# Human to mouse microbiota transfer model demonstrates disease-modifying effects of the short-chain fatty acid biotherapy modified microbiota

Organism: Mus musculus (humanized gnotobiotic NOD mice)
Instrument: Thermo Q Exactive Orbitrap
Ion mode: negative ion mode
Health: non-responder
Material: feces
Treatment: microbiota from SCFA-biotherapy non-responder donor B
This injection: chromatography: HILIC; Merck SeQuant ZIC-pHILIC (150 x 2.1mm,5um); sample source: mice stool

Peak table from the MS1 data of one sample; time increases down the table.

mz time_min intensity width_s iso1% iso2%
181.0174 9.83 2.9e5 9 - -
397.1265 9.83 2.9e5 13 - -
317.0852 9.83 2.8e5 20 - -
164.0959 9.85 4.3e5 10 - -
282.0288 9.85 3.4e5 13 - -
137.0242 9.85 2.9e5 19 - -
278.0957 9.85 2.9e5 12 - -
324.0223 9.85 2.8e5 13 - -
200.0563 9.86 2.5e6 36 10 -
362.1172 9.86 1.5e6 19 20 -
251.1031 9.86 1.0e6 20 - -
265.0445 9.86 6.3e5 13 - -
291.1089 9.86 6.1e5 22 - -
249.0072 9.86 3.7e5 18 - -
342.0778 9.86 3.5e5 8 - -
389.1554 9.86 3.5e5 29 - -
166.0772 9.86 3.4e5 11 - -
279.0382 9.86 3.0e5 12 - -
283.0801 9.86 2.8e5 9 - -
243.0619 9.88 2.3e6 15 - -
303.1559 9.88 6.3e5 16 - -
284.1136 9.88 5.1e5 23 - -
265.0823 9.88 4.3e5 17 - -
352.1032 9.88 3.0e5 25 - -
158.0640 9.88 2.9e5 5 - -
140.9779 9.88 2.7e5 9 - -
327.0440 9.88 2.7e5 8 - -
412.1238 9.90 7.9e5 23 - -
198.0406 9.90 4.8e5 24 - -
146.0457 9.90 4.1e5 31 - -
204.0646 9.90 4.0e5 16 - -
306.0588 9.90 3.6e5 11 - -
280.1048 9.90 2.9e5 13 - -
327.0716 9.91 1.2e6 18 - -
568.1375 9.91 8.7e5 36 - -
216.0337 9.91 7.2e5 15 - -
268.0942 9.91 5.0e5 49 - -
214.0448 9.91 4.9e5 21 - -
349.1131 9.91 4.7e5 26 - -
237.0875 9.91 3.6e5 21 - -
174.0987 9.93 2.5e6 15 - -
184.0725 9.93 1.4e6 17 - -
158.0457 9.93 1.2e6 30 - -
259.1182 9.93 9.7e5 26 - -
149.0454 9.93 4.7e5 26 - -
194.0456 9.93 4.0e5 33 - -
135.0661 9.93 3.9e5 25 - -
156.0776 9.93 3.3e5 13 - -
165.0226 9.94 1.9e6 29 - -
446.1410 9.94 1.9e6 13 19 16
147.0449 9.94 1.3e6 14 - -
227.0669 9.94 3.9e5 47 - -
270.0610 9.94 3.8e5 25 - -
274.1287 9.94 3.0e5 20 - -
192.0666 9.94 3.0e5 47 - -
183.1024 9.94 2.8e5 10 - -
255.1240 9.96 5.8e5 13 - -
215.1034 9.96 5.0e5 25 - -
227.0226 9.96 4.2e5 21 - -
423.1615 9.96 4.1e5 15 - -
282.0969 9.96 2.9e5 13 - -
173.0816 9.97 8.5e5 32 - -
103.0399 9.97 4.8e5 38 - -
248.0576 9.97 4.0e5 18 - -
240.0876 9.99 1.6e6 65 - -
167.0347 9.99 1.5e6 15 - -
256.0822 9.99 1.1e6 28 - -
835.8724 9.99 6.9e5 21 115 -
204.9809 9.99 5.9e5 11 - -
87.0083 9.99 4.6e5 10 - -
358.1728 9.99 4.4e5 21 - -
468.1501 9.99 4.3e5 11 - -
493.0988 9.99 4.3e5 31 - -
461.1245 9.99 3.6e5 17 - -
421.1293 9.99 3.0e5 9 - -
408.1769 9.99 2.9e5 16 - -
380.0985 9.99 2.9e5 17 - -
186.9704 9.99 2.8e5 25 - -
275.1013 10.00 1.8e6 16 - -
310.0954 10.00 1.7e6 21 16 -
245.1394 10.00 1.5e6 13 - -
193.0174 10.00 5.1e5 31 - -
379.1507 10.00 4.9e5 34 - -
569.1117 10.00 4.4e5 22 - -
401.1564 10.00 4.1e5 18 - -
122.0658 10.00 3.9e5 17 - -
278.0895 10.00 3.9e5 9 - -
364.9963 10.00 3.3e5 14 - -
116.9343 10.00 2.8e5 15 - -
123.0450 10.02 8.1e5 15 - -
174.0405 10.02 6.7e5 15 - -
201.1132 10.02 5.6e5 15 - -
456.2013 10.02 3.7e5 18 - -
114.0194 10.02 3.5e5 12 - -
443.1724 10.02 3.0e5 11 - -
334.0599 10.02 3.0e5 22 - -
323.0770 10.03 1.1e6 23 - -
301.1056 10.03 3.6e5 15 - -
430.1343 10.03 3.5e5 31 - -
243.0868 10.03 3.3e5 5 - -
249.0981 10.03 3.0e5 15 - -
513.0901 10.03 2.8e5 5 - -
265.1189 10.05 6.1e5 11 - -
388.1221 10.05 3.8e5 61 - -
150.0558 10.05 3.4e5 19 - -
397.1598 10.05 3.1e5 21 - -
202.0565 10.06 1.4e6 9 - -
288.0560 10.06 4.4e5 24 - -
314.1236 10.06 3.4e5 8 - -
139.0399 10.06 3.4e5 12 - -
347.0967 10.06 3.3e5 24 - -
228.9785 10.08 2.3e6 18 - -
198.0770 10.08 1.8e6 19 - -
244.0823 10.08 1.7e6 85 - -
347.1243 10.08 7.6e5 17 - -
432.0570 10.08 4.6e5 12 - -
399.1870 10.08 4.2e5 24 - -
257.1140 10.08 3.7e5 28 - -
376.1591 10.08 3.3e5 13 - -
333.0279 10.08 2.9e5 25 - -
331.1024 10.09 1.3e6 18 - -
206.9761 10.09 1.0e6 14 - -
333.0805 10.09 6.8e5 16 - -
207.0232 10.09 5.3e5 5 - -
465.1506 10.09 4.0e5 41 - -
268.9970 10.09 3.7e5 13 - -
268.9712 10.09 3.6e5 16 - -
108.0452 10.09 3.0e5 32 - -
852.3861 10.09 2.9e5 10 - -
216.0874 10.11 2.1e6 47 - -
410.0757 10.11 1.9e6 14 19 -
202.0407 10.11 1.1e6 5 - -
321.0820 10.11 5.3e5 85 - -
577.1184 10.11 4.2e5 19 - -
185.1058 10.11 3.5e5 4 - -
273.1340 10.11 2.7e5 10 - -
149.0717 10.12 8.4e5 8 - -
198.0880 10.12 7.7e5 9 - -
483.2352 10.12 6.8e5 19 - -
327.1312 10.12 6.5e5 18 - -
372.1290 10.12 3.3e5 42 - -
301.0558 10.12 3.2e5 12 - -
373.1721 10.12 2.8e5 14 - -
236.0782 10.14 2.0e6 17 - -
202.1071 10.14 1.4e6 5 - -
508.1655 10.14 8.0e5 37 - -
244.1178 10.14 2.8e5 21 - -
162.0558 10.14 2.8e5 23 - -
367.1497 10.14 2.8e5 9 - -
135.0311 10.15 2.6e6 13 - -
285.1090 10.15 1.4e6 41 - -
373.1125 10.15 4.5e5 45 - -
348.1290 10.15 3.7e5 27 - -
460.1910 10.15 3.3e5 6 - -
349.0935 10.15 2.8e5 14 - -
538.1262 10.17 4.4e5 25 - -
157.0131 10.17 4.3e5 15 - -
421.1293 10.17 4.1e5 6 - -
305.1151 10.17 3.2e5 6 - -
336.1084 10.18 7.5e5 27 - -
290.1244 10.18 6.3e5 70 - -
349.0018 10.18 5.6e5 19 - -
116.0351 10.18 5.1e5 47 - -
112.0514 10.18 4.9e5 22 - -
412.1872 10.18 4.2e5 15 - -
353.0869 10.18 3.6e5 7 - -
223.0818 10.18 3.5e5 48 - -
255.0982 10.18 3.4e5 25 - -
360.1278 10.18 3.0e5 7 - -
472.1446 10.18 3.0e5 13 - -
273.0377 10.20 6.3e5 15 - -
225.0770 10.20 3.2e5 36 - -
394.1353 10.20 2.8e5 20 - -
121.0581 10.21 4.8e5 6 - -
399.1770 10.21 3.7e5 7 - -
258.0294 10.21 3.4e5 13 - -
391.1231 10.21 3.3e5 9 - -
182.0902 10.21 3.1e5 12 - -
243.1126 10.21 2.8e5 11 - -
321.0617 10.21 2.7e5 10 - -
228.0987 10.23 1.8e6 35 - -
229.1077 10.23 4.3e5 9 - -
306.0940 10.23 3.8e5 33 - -
237.0406 10.23 3.7e5 9 - -
141.0191 10.24 7.4e5 20 - -
413.1636 10.24 5.8e5 18 - -
452.1405 10.24 5.2e5 18 - -
292.1040 10.24 5.1e5 52 - -
126.0558 10.24 4.6e5 14 - -
193.0722 10.24 3.9e5 23 - -
235.0820 10.26 2.9e6 54 - -
504.2451 10.26 1.5e6 32 - -
196.0722 10.26 1.4e6 25 - -
363.1412 10.26 1.4e6 26 - -
149.0816 10.26 7.1e5 20 - -
110.0358 10.26 6.0e5 16 - -
87.0085 10.26 4.0e5 10 - -
326.0881 10.26 4.0e5 29 - -
168.0662 10.26 3.5e5 14 - -
211.0715 10.26 3.1e5 13 - -
151.0399 10.27 1.9e6 16 - -
316.1510 10.27 8.0e5 48 - -
281.1138 10.27 5.9e5 35 - -
273.0792 10.27 4.7e5 47 - -
630.3449 10.27 2.8e5 8 - -
215.0663 10.27 2.7e5 19 - -
220.0725 10.29 1.2e6 24 - -
292.0820 10.29 1.0e6 25 - -
282.1208 10.29 5.8e5 15 - -
404.1663 10.29 5.3e5 23 - -
440.1414 10.29 5.1e5 24 - -
120.5520 10.29 4.2e5 11 - -
431.0837 10.29 4.0e5 15 - -
384.0764 10.29 3.8e5 19 - -
259.0946 10.29 3.4e5 7 - -
267.0176 10.30 1.1e6 26 - -
213.0073 10.30 5.5e5 11 - -
122.0722 10.30 5.2e5 22 - -
289.1404 10.30 5.1e5 34 - -
100.0402 10.30 4.5e5 21 - -
539.1380 10.30 4.3e5 14 - -
739.4951 10.30 3.1e5 15 - -
140.0352 10.30 2.7e5 12 - -
181.0366 10.32 2.0e6 15 - -
271.0819 10.32 1.6e6 25 - -
231.1238 10.32 1.5e6 14 - -
414.1068 10.32 1.2e6 16 - -
307.1296 10.32 1.1e6 11 - -
393.1511 10.32 7.2e5 16 - -
475.1557 10.32 5.0e5 11 - -
301.1053 10.32 4.8e5 22 - -
90.9711 10.32 4.7e5 55 - -
195.0662 10.32 4.4e5 10 - -
246.0869 10.32 3.6e5 11 - -
363.1081 10.32 3.5e5 17 - -
134.0537 10.32 2.9e5 10 - -
202.0976 10.33 2.2e6 29 - -
317.1358 10.33 1.4e6 31 - -
438.1614 10.33 1.3e6 18 - -
217.0826 10.33 9.5e5 22 - -
444.1861 10.33 7.2e5 33 - -
307.0844 10.33 6.8e5 14 - -
432.1500 10.33 6.3e5 28 - -
314.0880 10.33 4.8e5 13 - -
225.0373 10.33 4.6e5 22 - -
213.0771 10.33 4.5e5 23 - -
228.0683 10.33 3.9e5 19 - -
397.1606 10.33 3.4e5 17 - -
155.0823 10.33 2.9e5 9 - -
91.0398 10.35 2.9e6 5 - -
272.0771 10.35 2.9e6 73 - -
159.0297 10.35 1.8e6 20 - -
176.0465 10.35 1.1e6 14 - -
379.1245 10.35 5.6e5 10 - -
153.0389 10.35 4.6e5 27 - -
375.0870 10.35 4.4e5 9 - -
157.0615 10.35 3.5e5 21 - -
263.0774 10.37 1.1e6 79 - -
421.1281 10.37 5.4e5 9 - -
364.9963 10.37 5.4e5 16 - -
570.1350 10.37 4.5e5 22 - -
231.0872 10.37 3.9e5 89 - -
326.1086 10.37 3.7e5 14 - -
384.1144 10.37 3.4e5 5 - -
153.0302 10.37 2.9e5 11 - -
206.0667 10.37 2.8e5 10 - -
202.0874 10.38 2.6e6 22 - -
224.9841 10.38 8.8e5 15 - -
230.1141 10.38 6.7e5 67 - -
284.0439 10.38 6.0e5 22 - -
321.1086 10.38 5.0e5 13 - -
319.1025 10.38 5.0e5 22 - -
450.0683 10.38 4.8e5 20 - -
505.2483 10.38 4.5e5 31 - -
433.1126 10.38 3.7e5 11 - -
266.0668 10.38 3.3e5 5 - -
262.0714 10.38 3.1e5 9 - -
308.0359 10.38 3.1e5 11 - -
338.1100 10.40 2.2e6 19 - -
480.1705 10.40 7.0e5 39 - -
241.0824 10.40 6.9e5 23 - -
240.0703 10.40 4.9e5 13 - -
260.0863 10.40 4.5e5 15 - -
251.0219 10.40 4.4e5 15 - -
210.0880 10.40 3.2e5 9 - -
428.0867 10.41 2.0e6 21 - -
297.0614 10.41 1.9e6 33 - -
201.0403 10.41 1.7e6 24 - -
134.0489 10.41 9.6e5 25 - -
320.0774 10.41 6.4e5 25 - -
202.1135 10.41 5.7e5 10 - -
228.0060 10.41 5.2e5 14 - -
380.1198 10.41 3.9e5 11 - -
121.0292 10.41 3.6e5 6 - -
253.1307 10.41 3.0e5 10 - -
214.0720 10.43 3.0e6 21 - -
297.1089 10.43 2.2e6 22 - -
230.0666 10.43 1.3e6 33 - -
417.1507 10.43 6.6e5 18 - -
473.1771 10.43 6.1e5 33 - -
108.0502 10.43 5.4e5 19 - -
429.1979 10.43 5.0e5 30 - -
476.0856 10.43 5.0e5 28 - -
430.1353 10.43 4.3e5 9 - -
162.9600 10.43 3.6e5 19 - -
394.1122 10.43 3.3e5 11 - -
120.5521 10.43 3.3e5 5 - -
361.0940 10.43 2.7e5 5 - -
265.0676 10.44 6.9e5 18 - -
434.1297 10.44 5.8e5 25 - -
192.0426 10.44 5.6e5 24 - -
289.1653 10.44 3.9e5 9 - -
168.0661 10.44 3.4e5 15 - -
595.1295 10.46 1.8e6 29 44 -
385.0920 10.46 1.2e6 20 38 -
193.0505 10.46 5.7e5 26 - -
274.0470 10.46 3.2e5 5 - -
396.1881 10.47 1.6e6 17 24 -
277.0385 10.47 9.9e5 12 - -
368.1462 10.47 9.1e5 19 - -
399.1506 10.47 6.7e5 13 - -
424.1398 10.47 5.3e5 33 - -
317.0868 10.47 5.1e5 25 - -
448.1455 10.47 4.3e5 7 - -
474.1607 10.47 4.0e5 9 - -
140.9778 10.47 3.9e5 13 - -
141.0556 10.47 3.6e5 29 - -
291.0184 10.47 2.9e5 8 - -
205.0350 10.49 2.1e6 17 - -
155.0347 10.49 1.6e6 20 - -
366.1043 10.49 5.7e5 19 - -
246.9888 10.49 5.6e5 26 - -
191.0200 10.49 5.2e5 22 - -
307.0489 10.49 5.0e5 13 - -
358.1131 10.49 4.5e5 10 - -
85.0292 10.49 3.7e5 29 - -
283.0937 10.50 2.3e6 18 - -
225.0566 10.50 1.0e6 26 - -
147.0662 10.50 7.8e5 34 - -
362.1157 10.50 6.2e5 25 - -
339.1146 10.50 5.2e5 25 - -
237.0986 10.50 4.5e5 5 - -
191.0122 10.50 3.9e5 10 - -
156.9430 10.50 3.5e5 10 - -
320.0977 10.50 3.3e5 7 - -
192.0876 10.50 2.9e5 10 - -
455.1778 10.52 2.1e6 15 23 -
526.1764 10.52 1.9e6 15 29 -
173.0454 10.52 1.3e6 18 - -
331.0125 10.52 1.2e6 18 - -
346.1615 10.52 8.8e5 19 - -
307.1029 10.52 8.6e5 11 - -
180.0443 10.52 7.5e5 18 - -
478.1118 10.52 6.9e5 8 - -
297.5628 10.52 6.4e5 31 - -
224.9701 10.52 5.8e5 8 - -
490.1550 10.52 5.7e5 15 - -
287.1023 10.52 4.9e5 22 - -
140.0714 10.52 4.7e5 29 - -
151.0260 10.52 3.3e5 6 - -
243.0174 10.53 1.9e6 67 - -
313.1519 10.53 1.9e6 15 - -
364.1503 10.53 1.5e6 13 - -
345.0798 10.53 8.4e5 22 - -
364.1248 10.53 7.7e5 15 - -
509.1971 10.53 6.4e5 21 - -
227.1038 10.53 5.7e5 19 - -
376.1236 10.53 5.3e5 12 - -
333.0278 10.53 4.9e5 13 - -
318.1187 10.53 4.4e5 17 - -
293.1136 10.53 3.9e5 5 - -
129.0385 10.53 3.7e5 26 - -
286.0541 10.55 1.6e6 26 - -
387.1405 10.55 1.3e6 12 - -
213.0238 10.55 1.2e6 9 - -
87.0085 10.55 6.7e5 14 - -
205.0798 10.55 5.5e5 31 - -
268.0438 10.56 1.5e6 28 - -
264.0458 10.56 1.4e6 25 - -
342.1312 10.56 7.1e5 25 - -
130.0710 10.56 5.6e5 15 - -
255.0984 10.56 4.5e5 11 - -
374.1076 10.56 4.2e5 8 - -
130.1049 10.56 3.9e5 13 - -
92.0651 10.56 2.9e5 25 - -
130.0758 10.56 2.8e5 13 - -
427.1326 10.58 2.0e6 26 - -
370.0595 10.58 1.7e6 16 28 -
481.2023 10.58 8.7e5 15 - -
429.1140 10.58 6.0e5 7 - -
114.0194 10.58 5.9e5 25 - -
206.0815 10.58 5.9e5 4 - -
248.0173 10.58 5.4e5 13 - -
165.0027 10.58 5.4e5 17 - -
341.0872 10.58 4.7e5 10 - -
406.1289 10.58 4.0e5 6 - -
228.0688 10.58 3.6e5 7 - -
122.0246 10.58 3.2e5 6 - -
376.1602 10.59 6.5e5 30 - -
158.0820 10.59 6.1e5 28 - -
